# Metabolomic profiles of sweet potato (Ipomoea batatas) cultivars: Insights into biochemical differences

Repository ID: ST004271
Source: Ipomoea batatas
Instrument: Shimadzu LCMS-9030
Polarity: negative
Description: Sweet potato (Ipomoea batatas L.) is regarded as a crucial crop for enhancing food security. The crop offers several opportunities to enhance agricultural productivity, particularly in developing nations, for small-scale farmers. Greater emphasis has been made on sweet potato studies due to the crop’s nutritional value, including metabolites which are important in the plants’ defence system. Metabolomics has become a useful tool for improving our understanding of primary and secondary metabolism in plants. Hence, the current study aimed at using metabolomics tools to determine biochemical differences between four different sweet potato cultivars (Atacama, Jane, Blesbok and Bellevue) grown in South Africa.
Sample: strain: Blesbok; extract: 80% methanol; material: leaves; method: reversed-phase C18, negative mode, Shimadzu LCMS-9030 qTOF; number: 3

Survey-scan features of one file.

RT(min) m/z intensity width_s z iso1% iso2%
6.69 811.3322 1.2e3 5 - - -
6.69 635.2299 2.2e3 19 1 37 -
6.69 560.1272 1.8e3 2 - - -
6.69 293.2127 1.1e3 5 - - -
6.70 578.0969 1.6e3 1 - - -
6.70 577.9369 1.2e3 1 - - -
6.70 577.8650 2.6e3 1 - - -
6.70 560.4579 2.5e3 1 - - -
6.70 560.2091 1.6e3 1 - - -
6.70 697.2278 1.6e3 5 - - -
6.71 560.0477 1.5e3 2 - - -
6.71 503.2426 3.0e3 8 - - -
6.71 559.9379 1.8e3 2 - - -
6.71 559.4271 1.2e3 4 - - -
6.71 576.9651 1.3e3 2 - - -
6.71 593.8336 1.1e3 2 - - -
6.72 559.4581 3.7e3 3 - - -
6.72 579.5754 1.8e3 10 3 143 -
6.72 593.1439 1.7e3 2 - - -
6.72 576.8802 1.4e3 2 - - -
6.72 593.5799 1.1e3 2 - - -
6.72 574.8864 1.0e3 2 - - -
6.72 580.3983 2.0e3 15 2 66 -
6.72 593.4422 2.0e3 1 - - -
6.72 593.1981 1.1e3 4 3 115 -
6.72 200.8585 9.7e2 15 - - -
6.72 594.9316 9.4e2 9 - - -
6.73 577.7083 1.8e3 3 - - -
6.73 593.1264 1.1e3 3 - - -
6.73 578.5639 3.5e3 11 - - -
6.73 574.7731 1.5e3 1 - - -
6.74 134.8943 2.6e3 14 - - -
6.74 629.2284 2.2e3 6 - - -
6.74 594.9641 1.4e3 1 - - -
6.74 594.0067 9.8e2 4 - - -
6.74 579.3917 3.5e3 11 - - -
6.74 579.8393 2.9e3 8 - - -
6.74 785.3291 2.2e3 5 - - -
6.74 574.6544 1.2e3 1 - - -
6.74 594.9896 1.0e3 3 - - -
